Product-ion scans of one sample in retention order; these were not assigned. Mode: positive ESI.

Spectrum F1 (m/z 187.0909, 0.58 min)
142.122 999
141.087 935
109.060 713
163.940 555
151.073 523
169.091 491
140.106 460
127.086 444
122.065 428
125.059 428
81.071 412
144.928 396
170.096 396
123.081 380
132.062 380
99.044 365
110.008 365
146.999 365
96.053 349
115.036 349
143.064 349
185.082 349

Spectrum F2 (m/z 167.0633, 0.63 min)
120.079 999
149.058 238
135.043 192
109.030 168
95.047 157
121.083 140
108.079 115
108.042 112
150.110 108
109.060 101
91.055 98
146.996 91
153.029 91
141.045 87
122.968 80
124.041 77
139.113 77
126.051 70
128.010 59

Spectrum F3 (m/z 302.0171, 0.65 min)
221.059 999
186.090 404
223.058 240
185.079 183
222.063 124
187.095 75
204.037 59
300.087 50
159.077 46
284.112 44
167.071 42
124.037 40
224.048 40
134.059 36
137.066 35
219.026 35
132.099 34
186.195 34
227.058 34
237.084 34
168.096 33
136.085 32

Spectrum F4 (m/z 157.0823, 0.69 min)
157.084 999
139.079 106
97.065 97
110.061 87
111.043 74
95.075 67
84.048 60
106.989 60
111.017 55
112.076 48
125.096 48
140.066 48
97.030 46
141.054 44
141.091 44
138.053 41
81.031 39
126.051 39
135.947 39

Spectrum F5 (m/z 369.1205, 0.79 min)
369.117 999
183.099 353
349.138 250
367.132 231
350.139 156
209.079 147
229.095 131
188.070 115
243.089 106
282.037 106
296.159 103
154.087 97
173.050 97
287.096 97
187.090 87
192.074 87
194.058 87
207.075 87
165.088 84
225.077 84
227.082 84
238.111 84

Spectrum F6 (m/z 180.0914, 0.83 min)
171.086 999
180.095 255
162.083 176
159.088 104
165.051 104
118.049 84
168.097 79
145.072 75
148.045 70
93.068 67
156.956 65
136.074 63
170.077 63
83.086 58
161.091 58
121.041 55
123.095 55
125.094 55
153.049 53
161.012 51
161.058 51
102.032 48

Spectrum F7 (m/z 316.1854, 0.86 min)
157.084 999
183.099 194
316.183 109
200.102 87
237.129 45
181.079 43
116.070 42
141.091 42
166.084 33
184.102 31
271.126 30
225.109 27
154.943 26
172.103 26
198.816 26
102.048 25
165.051 24
157.003 23
113.067 21
133.063 20
180.074 20
298.162 20

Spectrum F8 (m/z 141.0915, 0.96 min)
97.064 999
141.088 515
118.048 180
100.038 106
113.095 91
95.087 86
117.040 86
123.075 70
94.035 54
79.054 43
95.052 42
138.062 42
124.034 40
125.094 40
124.005 39
125.028 39
121.051 36
123.044 36
85.064 34
126.961 31
113.059 30
121.128 30

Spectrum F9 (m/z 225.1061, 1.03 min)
225.109 999
209.138 116
203.061 111
113.057 97
207.102 85
182.069 75
118.046 73
207.130 71
209.261 63
83.044 61
134.113 59
143.000 59
178.043 59
207.063 59
215.116 59
198.064 57
139.079 51
167.001 51
138.016 49
139.110 49
162.056 49
163.935 49

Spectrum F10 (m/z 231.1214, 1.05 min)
231.121 999
150.061 54
86.093 52
149.091 52
153.085 52
159.076 52
215.118 50
84.952 43
189.074 39
196.009 39
229.000 39

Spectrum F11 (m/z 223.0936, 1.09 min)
223.091 999
178.080 119
206.118 100
151.073 85
158.992 72
182.084 70
207.031 70
207.137 64
134.093 60
152.117 60
131.070 57
147.102 57
187.134 55
137.059 53
161.113 51
207.064 51
157.017 49
195.140 49
95.053 47
161.088 47
217.010 47
221.082 47

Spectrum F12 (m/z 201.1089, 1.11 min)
201.111 999
154.084 354
182.098 218
107.048 185
94.066 152
171.038 132
168.025 127
121.064 115
156.078 115
187.062 107
93.059 103
126.054 103
140.986 103
159.945 103
156.037 95
128.951 86
154.955 86
169.009 86
155.089 82
165.092 78
147.082 74
159.000 74

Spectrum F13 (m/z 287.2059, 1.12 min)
287.208 999
184.168 218
182.155 162
247.053 159
200.048 152
143.072 139
144.061 122
167.068 119
217.048 119
236.070 119
130.122 112
285.099 112
161.032 99
177.055 99
197.053 99
270.181 99
183.093 93
192.079 93
229.043 93
219.079 86
189.041 83
179.120 79

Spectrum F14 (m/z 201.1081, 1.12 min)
201.111 999
154.088 477
107.048 212
101.061 162
183.102 162
192.094 162
154.004 138
156.100 138
93.064 133
178.962 128
197.047 128
104.048 123
155.108 108
128.955 103
107.091 98
125.058 98
182.087 98
126.002 84
154.117 84
92.062 79

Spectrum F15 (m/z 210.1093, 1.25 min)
210.111 999
96.044 64
121.036 64
100.080 62
124.011 60
186.034 58
107.085 56
120.080 56
121.064 51
174.085 49
188.100 49
174.026 47
83.087 45
184.092 45
124.075 43
154.091 43
87.045 39
148.109 39
173.135 39
134.102 36
179.038 36
137.055 34

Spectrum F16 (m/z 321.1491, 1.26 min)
321.153 999
303.146 513
303.099 248
319.133 122
304.161 116
183.100 105
275.099 102
301.192 92
223.050 88
164.076 82
177.056 82
179.070 82
287.172 82
251.078 78
305.139 78
173.061 75
253.098 75
268.086 75
158.124 71
110.974 68
193.055 68
301.113 68

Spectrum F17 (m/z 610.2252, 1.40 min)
303.090 999
139.041 260
435.133 257
176.102 190
436.129 138
424.153 126
159.075 110
437.128 110
292.152 101
342.033 101
607.190 98
315.129 95
136.931 92
176.075 92
309.180 92
524.236 86
180.086 83
246.173 83
192.066 80
305.104 80
467.038 77
181.074 74

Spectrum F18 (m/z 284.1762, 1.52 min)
89.061 999
133.085 743
177.112 506
107.067 384
253.084 339
265.151 263
207.060 256
264.063 250
282.135 250
193.043 243
227.073 224
200.849 218
221.013 218
159.079 211
176.100 205
178.122 186
181.061 179
87.046 173
253.013 173
173.099 167
197.074 167
203.040 167

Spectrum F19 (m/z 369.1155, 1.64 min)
369.118 999
321.118 165
367.132 154
367.173 78
205.142 67
233.069 62
367.092 62
267.142 56
137.059 54
183.103 52
187.135 52
349.196 52
130.039 51
180.039 51
185.096 51
220.098 51
226.100 49
349.930 49
169.059 48
194.977 48
298.100 48
324.208 48

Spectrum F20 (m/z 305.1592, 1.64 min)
305.157 999
137.058 612
138.061 75
181.063 38
122.035 27
241.082 27
152.059 18
153.066 16
273.100 16
180.061 15
182.074 14
177.045 11
251.126 11
303.140 11
268.253 10
183.994 10
253.083 10
286.171 10
163.037 9
205.160 9
213.111 9
117.071 9

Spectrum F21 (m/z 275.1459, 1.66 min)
275.144 999
153.088 111
188.069 108
203.072 81
111.045 63
166.103 63
214.129 63
203.100 61
192.047 59
169.063 56
126.972 52
161.128 50
167.082 50
185.008 47
242.087 47
241.135 45
217.061 43
243.926 43
272.109 43
144.078 41
223.093 36
230.086 36

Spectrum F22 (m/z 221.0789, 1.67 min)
221.077 999
95.051 108
169.050 92
107.086 89
178.119 89
146.106 86
136.074 83
174.043 83
181.052 83
208.008 83
168.074 80
185.083 80
168.024 77
183.069 77
205.078 74
155.029 71
99.042 65
131.993 65
139.077 65
98.976 59
148.995 55
152.063 55

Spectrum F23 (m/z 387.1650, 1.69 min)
387.164 999
179.102 188
314.044 121
302.165 118
225.049 105
225.067 105
254.149 105
369.171 105
154.055 96
203.053 93
168.039 89
186.031 83
206.072 80
271.986 80
160.133 70
230.061 70
235.131 70
227.135 67
207.107 64
175.116 61
191.037 61
231.053 61

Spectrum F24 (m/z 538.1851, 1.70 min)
303.089 999
304.088 254
435.133 165
217.095 144
181.052 137
137.060 135
151.035 135
436.128 112
471.677 105
369.115 99
214.074 92
123.040 89
321.130 87
538.192 82
259.061 80
262.119 78
444.739 76
190.156 73
459.704 73
173.061 71
307.146 71
159.077 69

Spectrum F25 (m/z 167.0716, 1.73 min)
167.069 999
126.032 132
109.065 120
125.062 120
84.958 95
141.054 85
111.011 83
152.108 76
139.948 64
119.057 59
149.085 59
125.972 56
83.081 54
143.997 54
124.071 51
93.032 49
121.106 49
123.042 49

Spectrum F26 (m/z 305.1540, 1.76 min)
305.157 999
137.059 879
138.062 140
273.111 44
213.090 40
122.038 31
94.039 24
241.084 22
181.066 20
139.065 17
242.090 15
223.091 12
83.048 10
285.114 10
79.058 10
210.066 10
231.026 10
258.093 10
303.081 10
183.074 9
214.090 9

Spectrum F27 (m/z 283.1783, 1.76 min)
89.061 999
133.085 576
253.082 253
134.087 212
265.137 200
177.121 193
149.097 178
182.099 178
199.016 134
168.068 123
172.059 123
238.070 119
251.132 119
281.148 119
219.067 111
219.126 111
165.044 108
201.023 108
201.115 108
211.008 100
91.063 97
137.066 97

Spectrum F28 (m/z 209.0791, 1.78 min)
209.080 999
99.044 83
83.051 81
205.069 73
187.069 71
149.136 61
196.083 61
144.090 60
125.059 58
147.048 58
91.054 54
177.059 52
188.049 52
207.045 50
182.083 46
143.000 44
190.129 44
193.076 44
151.111 42
155.083 42
192.057 42
193.103 40

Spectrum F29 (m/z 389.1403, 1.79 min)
387.165 999
327.133 103
187.098 98
291.159 98
184.079 92
285.106 92
207.103 87
125.096 81
158.995 81
189.049 81
343.063 81
259.061 78
284.155 78
370.143 75
133.149 67
209.083 67
153.051 64
220.053 64
185.090 61
238.085 61
372.124 61
116.064 59

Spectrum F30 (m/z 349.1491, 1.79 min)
185.080 999
153.053 244
186.083 153
154.061 128
127.038 82
125.060 64
170.057 49
155.057 39
187.086 32
145.049 21
347.129 21
140.045 20
126.059 18
99.047 17
104.040 16
128.043 16
329.106 16
314.786 15
151.095 15
103.038 15
107.015 13
139.032 12

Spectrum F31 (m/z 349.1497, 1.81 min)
185.080 999
153.054 215
186.084 137
154.062 125
127.039 73
125.059 43
170.055 41
103.039 32
85.030 26
145.048 26
155.064 22
139.041 21
187.090 20
271.076 17
99.044 16
109.027 15
110.035 12
155.033 11
329.123 11
123.042 11

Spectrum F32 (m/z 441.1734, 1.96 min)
441.169 999
251.122 107
136.059 80
439.219 80
252.129 77
253.110 65
281.112 60
239.093 57
322.070 57
439.196 56
213.074 51
235.076 51
263.145 51
439.136 51
305.111 50
104.108 47
313.066 47
404.160 47
431.692 47
209.092 45
235.105 45
263.089 45

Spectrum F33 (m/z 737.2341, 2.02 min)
498.148 999
498.651 565
185.080 225
499.157 183
517.126 154
500.150 94
351.100 88
535.133 80
259.066 74
406.117 57
737.234 51
260.147 50
201.003 48
501.138 44
133.052 43
309.061 42
253.076 41
404.097 40
403.099 36
283.044 36
501.169 36
186.084 35

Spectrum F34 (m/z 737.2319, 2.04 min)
498.148 999
498.652 518
185.081 337
499.162 261
517.122 216
133.047 122
441.165 79
501.143 77
268.067 54
115.040 49
186.082 43
260.153 43
406.104 42
324.145 40
499.651 37
287.055 33
337.085 32
185.012 29
487.054 29
518.127 29
445.104 29
500.172 29

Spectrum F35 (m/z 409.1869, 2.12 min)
409.188 999
391.193 163
241.137 42
392.198 37
407.196 37
278.164 27
390.211 24
303.143 23
221.074 21
244.062 21
209.075 19
225.104 17
393.199 17
160.069 16
184.060 16
342.115 16
251.127 16
158.994 15
231.082 15
318.075 15
353.227 15
261.064 15

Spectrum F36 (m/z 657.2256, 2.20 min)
271.032 999
156.011 419
272.035 129
273.028 56
207.137 45
409.188 42
269.130 40
225.149 33
108.044 33
157.012 22
410.187 18
208.138 16
464.159 16
163.077 15
92.048 14
111.078 13
158.006 12
189.127 12
432.169 11
135.116 11
201.133 11
298.137 11

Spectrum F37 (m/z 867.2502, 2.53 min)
285.021 999
287.015 276
156.010 253
249.113 168
286.023 93
288.020 61
605.223 50
267.122 40
593.182 32
159.076 22
385.167 19
265.139 18
219.102 18
564.211 17
483.201 16
251.118 16
682.221 15
606.204 14
207.103 14
304.054 14
401.150 14
231.138 14

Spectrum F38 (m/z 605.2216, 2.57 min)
605.219 999
602.216 150
602.710 62
249.110 48
250.112 47
603.706 42
297.149 36
323.145 33
365.195 29
477.145 29
293.087 25
252.117 25
559.250 25
495.150 24
309.140 24
364.181 24
340.144 23
367.205 22
376.051 22
279.121 21
263.176 21
361.124 20

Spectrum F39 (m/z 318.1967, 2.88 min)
133.085 999
89.060 901
177.113 504
155.099 384
80.055 371
167.035 353
102.067 312
124.081 278
199.127 227
146.093 154
318.194 130
283.155 128
99.046 91
111.070 88
297.100 86
221.132 72
175.071 65
113.063 63
137.059 63
300.164 62
189.050 60
179.035 55

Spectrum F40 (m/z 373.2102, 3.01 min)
89.059 999
211.168 819
133.085 750
166.089 612
144.076 553
177.114 405
188.105 387
210.118 375
212.175 324
135.115 320
357.132 251
153.057 176
151.036 168
193.157 156
232.131 152
155.097 150
283.181 136
358.139 126
137.098 124
309.188 124
134.090 118
151.080 116

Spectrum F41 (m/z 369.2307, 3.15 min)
367.209 999
133.086 551
89.060 321
177.109 307
124.080 216
155.100 195
80.055 99
102.067 79
349.197 70
199.126 60
131.067 51
87.043 45
147.104 42
300.088 38
111.072 35
221.138 34
127.038 33
267.166 30
352.210 30
164.103 29
99.043 27
139.073 27

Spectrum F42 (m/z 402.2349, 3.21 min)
89.059 999
133.084 399
166.089 293
188.102 291
144.077 271
155.102 239
210.118 211
177.112 158
402.239 126
309.190 114
393.212 114
125.098 88
221.134 86
117.093 78
257.077 72
347.168 72
165.082 69
167.074 66
199.130 66
216.118 64
131.084 62
383.263 62

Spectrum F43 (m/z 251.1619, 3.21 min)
251.164 999
119.085 148
190.165 148
205.160 119
249.150 119
217.094 106
185.138 103
147.119 97
157.062 97
247.097 90
125.050 87
162.053 87
198.143 87
121.099 84
167.017 81
187.106 81
206.090 81
97.099 77
107.048 77
107.087 77
148.116 77
207.150 77

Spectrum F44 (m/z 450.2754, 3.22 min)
133.085 999
177.112 719
89.060 669
155.099 433
199.125 307
221.138 277
124.081 198
102.068 192
80.055 185
146.094 112
243.152 104
87.043 91
134.087 75
450.275 70
309.195 62
168.106 57
90.063 56
447.252 49
190.120 43
178.116 42
111.073 42
411.145 41

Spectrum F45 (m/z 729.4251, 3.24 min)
729.424 999
727.426 21
726.472 11
726.449 10
266.174 9
391.202 9
361.151 8
313.095 8
339.169 8
351.225 8
379.212 7
363.178 7
137.059 6
387.158 6
343.165 6
287.089 6
368.184 6
407.205 6
465.256 6
725.491 6
297.115 6
445.158 6

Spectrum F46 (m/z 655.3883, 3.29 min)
655.388 999
653.365 22
171.098 13
653.240 10
301.112 9
351.208 9
652.432 9
151.039 9
89.060 8
293.172 8
367.205 8
295.149 8
634.406 7
395.204 7
232.075 7
351.176 7
191.092 6
652.335 6
127.073 6
181.047 6
228.104 6
493.175 6

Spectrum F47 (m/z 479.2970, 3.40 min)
89.059 999
177.113 932
133.083 668
155.100 417
477.241 345
477.265 302
124.082 232
80.055 196
102.066 187
168.107 185
391.197 163
221.143 153
105.071 137
149.064 134
127.078 113
199.124 113
388.155 113
307.142 110
330.113 110
195.097 108
209.099 108
303.118 108

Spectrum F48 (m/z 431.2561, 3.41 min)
89.058 999
166.088 726
133.085 529
177.111 452
188.105 323
173.097 273
221.137 259
147.100 253
181.047 235
207.061 232
102.067 209
144.076 206
191.128 200
210.112 200
107.049 188
403.144 188
273.140 156
150.073 144
375.215 144
109.081 141
283.162 141
236.132 135

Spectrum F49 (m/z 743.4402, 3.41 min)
743.438 999
741.410 21
740.510 16
249.109 14
167.069 12
349.178 10
568.274 10
486.144 9
537.213 9
133.082 9
503.146 9
409.257 9
741.230 9
169.066 9
445.116 8
722.469 8
236.022 8
387.177 8
369.139 8
413.227 8
573.165 8
288.078 8

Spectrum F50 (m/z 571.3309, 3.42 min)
184.073 999
89.060 251
133.086 193
188.104 120
177.113 98
221.140 96
185.075 92
210.116 90
243.151 80
125.000 64
144.075 64
199.127 60
568.304 57
276.154 56
254.148 50
569.347 47
166.091 46
569.288 45
265.164 39
232.133 38
101.062 33
245.144 28

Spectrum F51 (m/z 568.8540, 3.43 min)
184.073 999
133.086 281
89.059 256
177.112 202
567.309 130
243.149 127
188.102 117
566.307 83
210.118 76
199.127 70
166.089 62
221.138 57
185.076 55
87.046 53
144.077 49
167.071 46
232.127 46
125.001 45
567.250 42
127.076 42
225.106 34
124.080 33

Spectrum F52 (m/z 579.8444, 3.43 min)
89.059 999
209.079 943
579.840 668
571.328 535
184.071 524
153.053 394
569.350 383
571.833 376
339.120 366
254.141 299
177.108 289
357.130 285
166.089 281
577.330 246
133.083 236
340.121 208
279.091 204
177.055 200
188.104 197
307.095 197
263.102 190
153.089 186

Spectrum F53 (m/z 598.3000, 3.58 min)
184.073 999
598.299 604
595.366 400
596.365 112
125.000 67
185.080 62
89.061 40
86.096 35
167.066 26
133.084 24
166.067 21
595.256 21
252.163 20
221.136 18
419.155 18
206.132 18
283.176 17
179.075 16
402.673 16
596.509 16
407.135 15
188.102 14

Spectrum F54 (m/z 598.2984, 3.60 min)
184.072 999
598.297 704
595.358 253
596.369 133
177.113 54
185.076 43
125.000 39
86.096 34
267.153 31
596.265 27
137.059 23
255.117 21
181.053 21
301.103 21
595.228 20
131.070 20
161.096 19
175.089 19
207.137 19
251.162 19
89.068 19
355.123 19

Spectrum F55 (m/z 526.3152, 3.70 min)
89.060 999
133.085 971
177.110 698
210.116 446
166.090 422
523.284 363
144.078 297
523.251 280
221.135 267
102.067 214
80.053 181
225.121 162
217.120 157
146.095 153
228.147 149
178.121 144
188.102 142
191.128 138
524.328 138
124.085 135
266.178 131
283.163 131

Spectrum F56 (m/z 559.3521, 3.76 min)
133.086 999
177.113 600
89.061 501
221.140 270
228.143 182
333.203 182
199.123 178
146.093 163
124.077 153
131.071 148
335.187 142
80.055 138
167.073 138
168.106 130
144.079 127
219.107 125
557.292 121
333.159 111
117.092 107
117.053 102
243.156 102
521.303 102

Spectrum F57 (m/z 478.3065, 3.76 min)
251.163 999
133.084 264
252.166 132
177.114 105
89.061 71
475.265 68
476.274 54
191.130 52
228.150 49
263.117 47
249.144 44
221.141 39
235.165 36
478.313 36
160.087 35
117.054 33
149.086 33
155.096 33
241.047 32
253.166 31
475.784 30
102.071 29

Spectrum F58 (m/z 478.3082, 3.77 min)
251.162 999
133.087 329
89.060 192
252.166 177
221.137 105
475.272 95
249.141 91
177.115 90
476.284 75
117.088 64
155.099 58
184.119 58
166.070 44
178.111 44
102.067 42
101.061 39
279.088 39
279.145 39
149.055 39
173.116 39
475.230 38
195.098 35

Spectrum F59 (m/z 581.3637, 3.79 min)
89.059 999
133.085 885
579.341 852
581.365 663
177.115 558
221.140 370
184.070 338
124.080 329
102.069 306
168.107 169
351.204 169
578.293 153
146.095 151
166.089 151
155.099 148
87.041 144
199.124 144
103.077 137
295.154 128
243.150 123
228.146 121
265.164 121

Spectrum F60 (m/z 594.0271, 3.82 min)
133.085 999
155.100 620
89.060 466
167.072 333
591.322 328
177.112 322
592.315 320
124.081 284
199.122 249
265.161 249
221.140 246
161.060 227
184.073 225
254.134 217
188.100 211
243.151 181
166.086 165
385.131 162
479.260 162
191.067 157
178.120 149
577.350 144
